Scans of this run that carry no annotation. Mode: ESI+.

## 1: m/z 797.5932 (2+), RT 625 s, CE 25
strong (>30%): 808.584 184.074
medium (5-30%): 786.604 749.511 628.542 625.520 603.536 506.362 502.331 146.982 86.097
weak (<5%): 1092.848 797.584 627.534 548.359 443.258 342.308 341.307 274.457 265.923 194.570 185.078 184.047 170.058 168.024 129.022 125.001 116.488 83.277

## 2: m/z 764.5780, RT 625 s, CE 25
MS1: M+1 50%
strong (>30%): 102.129

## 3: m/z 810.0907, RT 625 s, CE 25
strong (>30%): 750.515 626.522 146.982
medium (5-30%): 749.513 625.519 604.541 603.537 86.097
weak (<5%): 808.587 751.519 627.526 466.243 465.239 184.074 147.986 123.118 109.102 97.102 95.086 89.952 87.101 83.086 81.071

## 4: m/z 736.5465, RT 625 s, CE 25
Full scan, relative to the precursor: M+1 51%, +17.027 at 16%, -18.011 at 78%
strong (>30%): 663.457 607.398 551.329 495.269 184.074
medium (5-30%): 579.937 399.254 186.079 185.077

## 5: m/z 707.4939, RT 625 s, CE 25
strong (>30%): 707.487 663.456 607.391 551.328 495.267
medium (5-30%): 261.877 198.051 90.008

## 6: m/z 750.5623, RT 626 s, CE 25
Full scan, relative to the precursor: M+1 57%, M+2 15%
strong (>30%): 88.113
weak (<5%): 626.525 184.074 146.982

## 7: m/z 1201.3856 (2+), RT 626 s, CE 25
strong (>30%): 808.586 749.512 625.520
medium (5-30%): 1594.182 809.589 750.516 626.523 603.538 146.982 86.097
weak (<5%): 1595.193 800.620 604.540 465.238 301.530 202.135 198.090 184.075 89.847 89.840 83.276

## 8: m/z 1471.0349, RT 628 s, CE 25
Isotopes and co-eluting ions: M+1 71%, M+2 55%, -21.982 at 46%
strong (>30%): 808.587 749.512 625.519 146.983
medium (5-30%): 809.586 750.513 626.522 603.538 86.097
weak (<5%): 810.587 691.873 625.402 604.546 582.589 465.237 447.493 110.924 105.011

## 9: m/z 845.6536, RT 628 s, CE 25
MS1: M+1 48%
strong (>30%): 184.074
medium (5-30%): 787.604 786.604
weak (<5%): 625.515 506.356 502.331 185.078 125.001 86.097

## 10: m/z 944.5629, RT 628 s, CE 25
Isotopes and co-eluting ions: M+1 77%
strong (>30%): 808.586 749.512 625.520 146.982
medium (5-30%): 603.537 86.097
weak (<5%): 809.584 808.729 794.863 762.511 750.514 626.522 625.611 625.401 502.333 423.324 382.399 314.037 281.005 202.138 194.793 184.074 121.946 103.101

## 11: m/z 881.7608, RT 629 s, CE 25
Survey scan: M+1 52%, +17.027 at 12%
strong (>30%): 881.759 813.522
medium (5-30%): 808.589 625.520 603.538 599.504 577.519 146.983
weak (<5%): 845.224 845.011 809.585 749.514 607.571 580.540 579.537 529.245 359.171 335.682 276.941 184.075 167.980 97.970 95.087 86.097 83.087

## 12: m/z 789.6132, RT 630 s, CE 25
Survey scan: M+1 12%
strong (>30%): 185.078 184.074
medium (5-30%): 789.623 186.079 86.097
weak (<5%): 187.082 125.001 87.101

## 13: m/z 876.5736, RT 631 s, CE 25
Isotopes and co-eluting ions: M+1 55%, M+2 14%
strong (>30%): 808.586 749.513 625.519 146.982
medium (5-30%): 603.537 577.521 576.510 86.097
weak (<5%): 813.525 808.743 787.443 762.496 749.671 625.638 625.401 602.522 601.523 578.523 577.149 575.505 503.163 502.332 489.184 465.237 440.956 367.162 265.254 149.134 123.118 121.102 111.117 109.102 97.102 95.086 83.086 81.070

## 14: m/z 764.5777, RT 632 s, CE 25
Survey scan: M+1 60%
strong (>30%): 102.129
weak (<5%): 623.501 184.074

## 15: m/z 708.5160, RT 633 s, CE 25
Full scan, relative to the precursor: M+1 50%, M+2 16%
strong (>30%): 663.457 607.394 551.331 495.268
medium (5-30%): 439.204
weak (<5%): 435.992 375.043 291.915 151.854 151.842 139.126 137.838 91.869

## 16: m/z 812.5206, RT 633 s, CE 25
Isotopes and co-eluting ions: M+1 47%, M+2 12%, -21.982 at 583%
strong (>30%): 812.518 184.074
medium (5-30%): 528.248 463.224 167.980
weak (<5%): 769.478 627.537 508.280 506.267 485.207 465.239 443.254 349.213 341.306 329.244 207.999 203.120 186.079 185.991 185.078 125.001 124.938 86.097

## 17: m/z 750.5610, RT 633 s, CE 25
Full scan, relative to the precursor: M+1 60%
strong (>30%): 88.113
weak (<5%): 718.357 508.177 285.103 237.900 190.864 184.075 132.131

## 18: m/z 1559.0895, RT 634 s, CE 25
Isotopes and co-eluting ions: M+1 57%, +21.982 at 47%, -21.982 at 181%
strong (>30%): 790.538 747.496 649.519 164.009
medium (5-30%): 791.542 748.500 650.523 627.538 341.306 120.967
weak (<5%): 813.525 812.520 667.529 628.541 463.222 443.254 197.624 184.074 145.998 87.835 83.053

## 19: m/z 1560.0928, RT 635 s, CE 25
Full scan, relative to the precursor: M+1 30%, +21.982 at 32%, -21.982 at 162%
strong (>30%): 791.542 790.539 748.500 747.496 650.523 649.519 164.009
medium (5-30%): 792.545 651.526 628.540 627.539 341.306 120.967
weak (<5%): 813.526 812.522 749.504 668.534 667.532 629.544 464.226 463.223 461.266 443.255 342.309 301.553 197.875 165.012 145.998 95.086 87.946 87.835 83.164

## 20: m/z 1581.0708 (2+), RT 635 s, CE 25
strong (>30%): 812.520
medium (5-30%): 813.523
weak (<5%): 791.542 790.538 747.496 650.522 649.519 627.536 528.247 463.223 203.120 184.074 167.980 164.009 90.277

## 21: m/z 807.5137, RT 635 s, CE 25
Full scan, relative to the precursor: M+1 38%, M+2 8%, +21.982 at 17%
strong (>30%): 807.513 764.466 344.199 343.196 184.074 179.983
medium (5-30%): 763.460 666.571 480.193 479.192 478.237 477.230 362.210 342.310 185.079 136.941
weak (<5%): 628.535 624.504 551.877 498.203 463.220 460.219 459.220 449.269 400.226 361.205 341.305 225.967 180.985 166.899 146.983 86.097 84.939 75.879

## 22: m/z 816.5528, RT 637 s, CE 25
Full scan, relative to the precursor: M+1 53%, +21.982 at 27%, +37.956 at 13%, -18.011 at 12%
strong (>30%): 816.550 773.510 675.535 164.009
medium (5-30%): 757.547 653.556 631.567 184.074 120.967
weak (<5%): 425.936 367.322 354.313 338.732 332.282 314.266 86.097 81.071 75.058

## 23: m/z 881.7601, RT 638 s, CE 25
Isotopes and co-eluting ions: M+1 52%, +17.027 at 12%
strong (>30%): 881.759 813.524
medium (5-30%): 625.520 599.504 577.521
weak (<5%): 812.518 668.533 608.575 603.538 580.536 580.090 579.537 551.650 535.231 529.255 528.249 507.267 506.266 479.213 464.226 463.225 359.169 358.162 349.215 185.991 184.841 167.981 112.111 97.970 95.086 83.086 81.071

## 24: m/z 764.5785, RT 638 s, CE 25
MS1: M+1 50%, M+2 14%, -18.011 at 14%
strong (>30%): 102.129
weak (<5%): 623.504 330.080

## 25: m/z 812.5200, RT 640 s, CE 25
strong (>30%): 184.074
weak (<5%): 125.000 86.097

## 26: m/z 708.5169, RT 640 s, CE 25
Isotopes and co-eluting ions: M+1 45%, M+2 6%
strong (>30%): 663.457 607.393 551.330 495.267
medium (5-30%): 640.507 439.203
weak (<5%): 655.170 323.095

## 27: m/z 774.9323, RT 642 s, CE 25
strong (>30%): 184.074
weak (<5%): 774.930 352.063 125.000 86.097

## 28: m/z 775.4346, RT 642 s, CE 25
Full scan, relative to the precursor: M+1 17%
strong (>30%): 184.074
medium (5-30%): 775.429 352.063 185.077
weak (<5%): 651.534 132.988 125.000 86.097

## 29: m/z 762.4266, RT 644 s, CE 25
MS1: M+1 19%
strong (>30%): 352.063 184.074
medium (5-30%): 762.423 353.066 185.078 132.988 86.098
weak (<5%): 753.417 752.919 698.362 651.375 478.147 430.503 352.101 334.052 279.203 264.270 264.045 252.270 242.065 226.070 204.087 204.025 188.030 186.078 160.983 140.120 125.001 120.988 120.004 104.993 88.018 88.013

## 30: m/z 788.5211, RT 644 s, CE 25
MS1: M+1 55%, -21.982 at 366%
strong (>30%): 788.519 184.074
medium (5-30%): 504.248 439.224 185.078 167.980
weak (<5%): 745.478 696.145 603.537 508.279 482.266 465.240 461.204 443.258 329.246 325.213 250.785 197.140 197.121 186.078 185.991 125.000 98.985 86.097

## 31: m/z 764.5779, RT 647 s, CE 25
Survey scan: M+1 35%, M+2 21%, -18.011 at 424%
strong (>30%): 102.129
medium (5-30%): 184.074
weak (<5%): 623.504 313.109 144.882

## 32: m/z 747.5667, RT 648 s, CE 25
strong (>30%): 606.547 184.074
medium (5-30%): 605.544 604.542 185.077
weak (<5%): 585.369 417.376 264.270 264.240 168.018 125.001 124.120 110.105 95.087 86.097 83.086 82.075 81.071 79.056

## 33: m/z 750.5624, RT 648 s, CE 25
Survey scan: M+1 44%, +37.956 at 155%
strong (>30%): 88.113
medium (5-30%): 750.564
weak (<5%): 498.578 296.099 242.019 197.198 184.075 175.193

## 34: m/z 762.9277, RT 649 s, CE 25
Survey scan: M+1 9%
strong (>30%): 352.062 184.074
medium (5-30%): 762.927 753.418 353.067 186.078 185.077 132.988 120.004 86.097
weak (<5%): 753.912 326.822 276.305 242.065 230.124 83.038

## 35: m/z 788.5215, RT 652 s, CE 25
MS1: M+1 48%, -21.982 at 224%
strong (>30%): 788.517 184.074
medium (5-30%): 439.225 185.078
weak (<5%): 504.245 503.480 231.239 217.880 186.077 185.991 167.980 125.001 86.097 77.075

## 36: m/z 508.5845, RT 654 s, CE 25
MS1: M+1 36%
strong (>30%): 508.584
weak (<5%): 127.140 90.977

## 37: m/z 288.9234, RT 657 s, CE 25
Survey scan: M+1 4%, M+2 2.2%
strong (>30%): 220.936 90.978
weak (<5%): 125.984

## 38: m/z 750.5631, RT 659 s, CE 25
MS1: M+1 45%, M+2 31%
strong (>30%): 88.113
weak (<5%): 190.076 80.940

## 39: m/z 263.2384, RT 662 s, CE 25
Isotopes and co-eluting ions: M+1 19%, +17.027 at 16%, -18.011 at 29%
strong (>30%): 263.238 245.228
medium (5-30%): 230.058 189.165 175.149 165.164 164.921 163.149 161.133 151.148 149.133 147.118 142.939 137.097 135.117 133.102 123.118 121.102 119.086 111.081 109.102 107.086 105.070 95.087 93.071 81.071 80.949
weak (<5%): 217.197 198.927 179.144 137.133

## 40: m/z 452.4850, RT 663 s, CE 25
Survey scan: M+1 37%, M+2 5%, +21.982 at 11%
strong (>30%): 452.484
weak (<5%): 239.149 177.114 133.087 113.117 90.978 89.061 85.913

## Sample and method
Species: Mus musculus
MS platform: Thermo Q Exactive Plus Orbitrap
Genotype: LBP overexpression knock-in (LBP KI/KI)
Time: 16 weeks
Treatment: normal diet
Material: liver
Method: positive mode, reversed phase C18
Run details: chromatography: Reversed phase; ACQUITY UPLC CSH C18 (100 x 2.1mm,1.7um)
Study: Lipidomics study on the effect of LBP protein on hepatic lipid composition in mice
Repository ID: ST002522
